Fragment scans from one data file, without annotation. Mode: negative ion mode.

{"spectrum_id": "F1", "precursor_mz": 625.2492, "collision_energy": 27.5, "masses": [59.014, 71.014, 135.045, 161.024, 179.035, 194.058, 209.081, 455.119], "heights": [1000, 23, 45, 42, 78, 51, 105, 41]}

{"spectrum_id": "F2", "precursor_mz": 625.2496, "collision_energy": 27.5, "masses": [59.014, 61.988, 71.014, 73.029, 85.029, 89.024, 101.024, 113.024, 133.029, 134.038, 135.045, 136.048, 161.024, 162.028, 179.035, 180.038, 193.051, 625.247], "heights": [87, 110, 91, 22, 32, 45, 56, 41, 171, 103, 1000, 31, 468, 31, 556, 22, 46, 706]}

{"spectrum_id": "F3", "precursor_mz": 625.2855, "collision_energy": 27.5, "masses": [59.014, 113.024, 135.082, 137.024, 141.055, 161.024, 177.092, 195.102, 239.092, 240.096], "heights": [563, 20, 22, 23, 45, 55, 26, 244, 1000, 56]}

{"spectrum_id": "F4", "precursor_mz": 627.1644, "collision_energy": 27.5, "masses": [79.957, 96.960, 465.226], "heights": [30, 1000, 30]}

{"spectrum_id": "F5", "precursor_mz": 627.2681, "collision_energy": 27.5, "masses": [61.988, 78.959, 79.957, 96.960, 465.227, 509.231], "heights": [30, 42, 34, 1000, 25, 20]}

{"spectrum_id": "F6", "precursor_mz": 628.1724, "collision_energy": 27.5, "masses": [61.988], "heights": [1000]}

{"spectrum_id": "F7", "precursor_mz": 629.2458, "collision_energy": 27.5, "masses": [59.012, 59.016, 71.012, 71.017, 73.028, 85.028, 87.007, 89.022, 89.029, 96.958, 101.022, 113.022, 117.032, 119.032, 119.048, 121.063, 133.027, 135.043, 135.079, 137.022, 137.058, 137.095, 145.027, 151.037, 155.105, 161.022, 163.040, 168.004, 169.120, 179.034, 181.087, 199.097, 481.207, 482.211, 591.208, 629.247], "heights": [143, 98, 113, 44, 28, 36, 29, 132, 30, 53, 80, 80, 36, 62, 146, 23, 27, 37, 23, 31, 25, 393, 186, 58, 378, 68, 33, 24, 43, 41, 66, 63, 1000, 115, 97, 487]}

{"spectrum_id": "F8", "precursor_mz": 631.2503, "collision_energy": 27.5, "masses": [61.988], "heights": [1000]}

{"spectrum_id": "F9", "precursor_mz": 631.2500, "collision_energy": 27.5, "masses": [61.988], "heights": [1000]}

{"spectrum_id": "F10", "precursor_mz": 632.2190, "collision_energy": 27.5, "masses": [59.014, 61.988, 161.024, 193.050, 569.223], "heights": [32, 1000, 73, 22, 67]}

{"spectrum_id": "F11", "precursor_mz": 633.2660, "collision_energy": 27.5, "masses": [59.014, 61.988], "heights": [23, 1000]}

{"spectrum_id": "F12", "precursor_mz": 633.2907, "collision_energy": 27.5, "masses": [59.014, 101.024, 149.061, 183.139, 195.139, 213.149, 214.153, 291.087], "heights": [76, 37, 37, 118, 107, 1000, 48, 65]}

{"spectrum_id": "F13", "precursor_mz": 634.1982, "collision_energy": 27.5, "masses": [61.988], "heights": [1000]}

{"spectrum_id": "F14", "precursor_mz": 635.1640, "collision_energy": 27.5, "masses": [78.959, 79.957, 96.960], "heights": [32, 28, 1000]}

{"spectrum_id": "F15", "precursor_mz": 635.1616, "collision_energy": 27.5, "masses": [78.959, 79.957, 96.960, 237.055, 265.051, 283.061, 635.160], "heights": [25, 30, 1000, 30, 34, 61, 121]}

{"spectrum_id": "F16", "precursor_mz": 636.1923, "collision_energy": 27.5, "masses": [85.029, 113.024, 133.029, 134.037, 135.045, 136.048, 148.040, 161.024, 179.035, 180.038, 487.145, 636.193], "heights": [21, 26, 91, 23, 554, 20, 75, 241, 1000, 43, 84, 47]}

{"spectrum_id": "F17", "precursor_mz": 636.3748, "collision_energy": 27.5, "masses": [61.988, 455.353, 456.356], "heights": [1000, 60, 36]}

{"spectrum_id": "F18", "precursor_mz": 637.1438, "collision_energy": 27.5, "masses": [79.957, 96.960, 115.004, 148.991], "heights": [31, 1000, 21, 36]}

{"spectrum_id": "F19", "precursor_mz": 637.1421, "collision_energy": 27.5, "masses": [79.957, 96.960, 113.024, 135.045, 160.016, 161.024, 175.040], "heights": [34, 1000, 24, 26, 46, 37, 39]}

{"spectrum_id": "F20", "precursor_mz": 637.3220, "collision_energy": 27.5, "masses": [57.034, 59.014, 71.050, 87.009, 88.988, 113.024, 133.029, 135.045, 161.024, 161.133, 179.034, 207.103, 223.134, 224.137, 267.123, 268.127], "heights": [31, 847, 23, 21, 31, 23, 25, 53, 99, 22, 66, 29, 1000, 61, 414, 21]}

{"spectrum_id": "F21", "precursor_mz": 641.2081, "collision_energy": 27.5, "masses": [59.014, 61.988, 71.014, 73.030, 116.928, 117.019, 133.030, 134.037, 135.046, 161.024, 179.035, 193.050, 194.054, 479.214], "heights": [58, 1000, 23, 20, 48, 27, 26, 66, 84, 61, 38, 65, 26, 36]}

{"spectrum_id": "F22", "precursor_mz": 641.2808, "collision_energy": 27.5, "masses": [59.014, 61.988, 71.014, 101.024, 117.034, 132.022, 134.037, 135.042, 149.061, 160.016, 161.024, 175.040, 193.050, 194.054, 641.280], "heights": [39, 49, 36, 33, 39, 21, 757, 21, 70, 99, 26, 86, 1000, 50, 174]}

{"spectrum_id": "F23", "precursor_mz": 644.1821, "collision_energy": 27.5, "masses": [61.988], "heights": [1000]}

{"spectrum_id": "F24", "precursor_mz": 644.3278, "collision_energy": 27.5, "masses": [61.988], "heights": [1000]}

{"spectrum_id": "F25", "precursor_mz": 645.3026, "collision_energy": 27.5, "masses": [59.014, 61.988, 71.014, 83.050, 93.034, 96.960, 99.926, 101.024, 107.050, 111.008, 118.066, 119.050, 130.087, 135.044, 137.061, 149.060, 156.066, 161.024, 161.047, 162.056, 176.071, 178.050, 185.166, 195.149, 211.144, 220.060, 229.155, 232.133, 236.093, 239.139, 313.107, 326.102, 357.182, 363.179, 613.272, 645.301], "heights": [364, 64, 18, 31, 16, 146, 16, 17, 16, 21, 17, 42, 217, 35, 276, 36, 30, 25, 15, 23, 43, 24, 20, 29, 22, 29, 44, 25, 15, 34, 15, 21, 18, 24, 52, 1000]}

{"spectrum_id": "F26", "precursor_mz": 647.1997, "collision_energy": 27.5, "masses": [59.014, 79.957, 96.960, 117.035, 145.029, 603.208], "heights": [23, 28, 1000, 43, 173, 30]}

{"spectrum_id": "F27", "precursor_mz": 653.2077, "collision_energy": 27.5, "masses": [59.014, 71.014, 79.957, 85.030, 96.960, 113.024, 123.045, 133.029, 135.045, 150.032, 151.040, 161.024, 176.011, 179.035, 251.055, 323.077, 461.164, 487.144, 621.181, 622.184, 653.207], "heights": [22, 35, 30, 26, 1000, 49, 36, 74, 172, 42, 59, 204, 47, 207, 42, 33, 47, 22, 229, 39, 75]}

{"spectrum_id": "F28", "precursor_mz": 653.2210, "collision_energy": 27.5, "masses": [78.959, 96.970, 191.056, 267.100, 268.103], "heights": [1000, 84, 60, 632, 33]}

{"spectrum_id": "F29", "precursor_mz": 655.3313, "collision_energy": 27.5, "masses": [59.014, 61.988, 96.960, 119.050, 141.017, 145.029, 185.022, 277.217], "heights": [1000, 26, 77, 21, 699, 27, 22, 26]}

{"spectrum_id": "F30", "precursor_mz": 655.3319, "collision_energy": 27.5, "masses": [59.014, 61.988, 141.017, 275.062, 391.196, 535.274, 595.291], "heights": [1000, 42, 700, 48, 27, 61, 34]}

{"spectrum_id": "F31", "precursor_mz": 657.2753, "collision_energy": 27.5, "masses": [59.014, 71.014, 89.024, 101.024, 113.024, 117.035, 132.022, 134.037, 135.044, 149.061, 150.032, 160.016, 161.025, 165.055, 175.040, 193.050, 194.054, 477.160, 657.277], "heights": [56, 48, 37, 22, 35, 44, 26, 886, 33, 73, 20, 113, 31, 20, 145, 1000, 51, 24, 177]}

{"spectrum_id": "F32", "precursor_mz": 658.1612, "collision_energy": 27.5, "masses": [59.014, 61.988, 71.014, 89.024, 101.024, 124.017, 125.024, 133.029, 134.037, 135.045, 136.048, 161.024, 179.035, 180.038, 455.119, 479.173, 595.166, 596.170], "heights": [39, 273, 49, 39, 29, 32, 23, 159, 69, 1000, 31, 477, 618, 29, 64, 22, 918, 135]}

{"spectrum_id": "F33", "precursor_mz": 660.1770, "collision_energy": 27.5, "masses": [59.014, 61.988, 89.024, 111.009, 273.076, 307.082, 315.087, 435.129, 597.181], "heights": [43, 1000, 26, 29, 21, 104, 32, 38, 58]}

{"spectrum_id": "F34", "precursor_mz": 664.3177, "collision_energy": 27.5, "masses": [61.988], "heights": [1000]}

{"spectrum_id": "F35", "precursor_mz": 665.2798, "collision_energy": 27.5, "masses": [59.014, 66.959, 71.014, 80.917, 82.954, 83.025, 84.009, 89.024, 99.009, 101.024, 117.035, 119.050, 133.029, 134.037, 135.045, 136.048, 145.029, 160.017, 161.024, 163.040, 164.048, 165.055, 173.045, 175.025, 175.040, 179.035, 179.070, 193.050, 307.083, 323.077, 327.106, 503.156, 665.283], "heights": [67, 27, 40, 23, 1000, 31, 37, 33, 23, 32, 34, 35, 137, 127, 647, 29, 57, 27, 366, 54, 39, 169, 30, 29, 35, 368, 29, 99, 21, 23, 27, 121, 486]}

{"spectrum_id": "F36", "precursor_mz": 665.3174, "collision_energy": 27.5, "masses": [59.014, 60.993, 61.988, 88.988, 89.024, 135.045, 277.217, 315.109, 575.321], "heights": [48, 164, 37, 1000, 58, 40, 26, 34, 52]}

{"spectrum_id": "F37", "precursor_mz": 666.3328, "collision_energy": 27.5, "masses": [61.988, 69.374, 471.348, 472.350], "heights": [1000, 22, 25, 55]}

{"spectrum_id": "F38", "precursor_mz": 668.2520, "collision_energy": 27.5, "masses": [57.035, 58.996, 61.988, 96.960, 98.956, 101.007, 116.928, 121.066, 137.097, 161.024, 161.097, 163.076, 169.069, 172.077, 179.053, 195.085, 203.107, 204.103, 219.085, 220.088, 221.118, 237.095, 238.098, 248.092, 255.106, 256.109, 368.149, 412.140, 446.128, 487.343, 488.341], "heights": [24, 43, 77, 572, 29, 432, 41, 40, 81, 29, 36, 33, 364, 22, 46, 161, 101, 117, 354, 24, 105, 520, 36, 143, 1000, 66, 102, 41, 109, 59, 24]}

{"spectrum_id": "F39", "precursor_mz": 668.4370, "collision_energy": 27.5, "masses": [61.988], "heights": [1000]}

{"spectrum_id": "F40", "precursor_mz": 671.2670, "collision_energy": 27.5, "masses": [59.014, 61.988, 78.959, 183.060, 437.295, 671.268], "heights": [101, 375, 87, 63, 65, 1000]}

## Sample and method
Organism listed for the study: Osmanthus fragrans
MS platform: Q Exactive
Dataset: Reference metabolome of Osmanthus fragrans, several tissues, redundant spectra removed
